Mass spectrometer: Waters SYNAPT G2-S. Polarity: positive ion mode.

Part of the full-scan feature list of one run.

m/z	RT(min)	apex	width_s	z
583.322	15.60	4.8e4	22	1
721.475	15.60	2.0e4	21	1
784.508	15.60	9.4e3	12	-
808.509	15.60	8.7e3	17	1
836.539	15.60	7.4e3	17	1
810.524	15.60	6.3e3	17	1
118.087	15.60	6.2e3	22	-
548.294	15.60	5.1e3	17	-
421.270	15.60	4.6e3	22	-
725.554	15.60	4.4e3	25	1
652.536	15.60	2.2e3	12	-
240.232	15.60	2.2e3	98	-
139.988	15.68	2.4e4	14	-
526.312	15.68	1.3e4	21	-
842.516	15.68	9.7e3	17	-
230.890	15.82	6.5e3	41	-
141.959	15.88	4.0e3	29	-
814.341	15.94	1.9e4	24	-
113.964	15.94	1.7e4	29	-
814.270	15.94	1.5e4	17	3
762.442	15.94	9.5e3	16	-
718.712	15.94	8.2e3	21	-
827.662	15.94	7.7e3	12	-
814.669	15.94	7.4e3	17	-
792.550	15.94	7.0e3	24	-
827.965	15.94	6.7e3	26	-
827.144	15.94	6.5e3	17	-
826.876	15.94	6.2e3	17	-
813.134	15.94	5.8e3	12	-
814.135	15.94	5.5e3	17	-
818.146	15.94	5.4e3	16	-
831.519	15.94	5.0e3	24	-
770.423	15.94	4.2e3	21	-
825.662	15.94	3.8e3	24	-
842.722	15.94	3.8e3	29	-
814.405	16.03	2.0e4	17	-
814.472	16.03	1.7e4	21	-
814.538	16.03	1.4e4	21	-
763.692	16.03	9.1e3	17	-
827.709	16.03	8.1e3	21	-
763.322	16.03	8.0e3	21	2
826.924	16.03	7.8e3	21	-
827.097	16.03	7.6e3	17	-
791.845	16.03	6.6e3	12	-
827.177	16.03	5.5e3	17	-
246.862	16.03	5.2e3	34	-
828.558	16.03	5.1e3	22	-
808.979	16.03	3.6e3	21	-
770.469	16.03	3.1e3	29	-
112.956	16.17	3.6e3	28	-
130.967	16.17	2.4e3	28	-
301.074	16.31	3.1e3	74	-
258.886	16.31	2.8e3	37	-
295.836	16.37	2.2e3	36	1
190.933	16.42	1.2e4	33	-
195.912	16.42	4.0e3	33	-
191.940	16.42	3.2e3	33	-
201.887	16.42	3.1e3	32	-
167.917	16.42	3.1e3	28	1
217.860	16.42	3.0e3	28	-
208.943	16.42	2.6e3	28	-
151.922	16.42	2.3e3	28	-
392.815	16.64	2.1e3	64	1
307.861	16.70	4.5e3	115	-
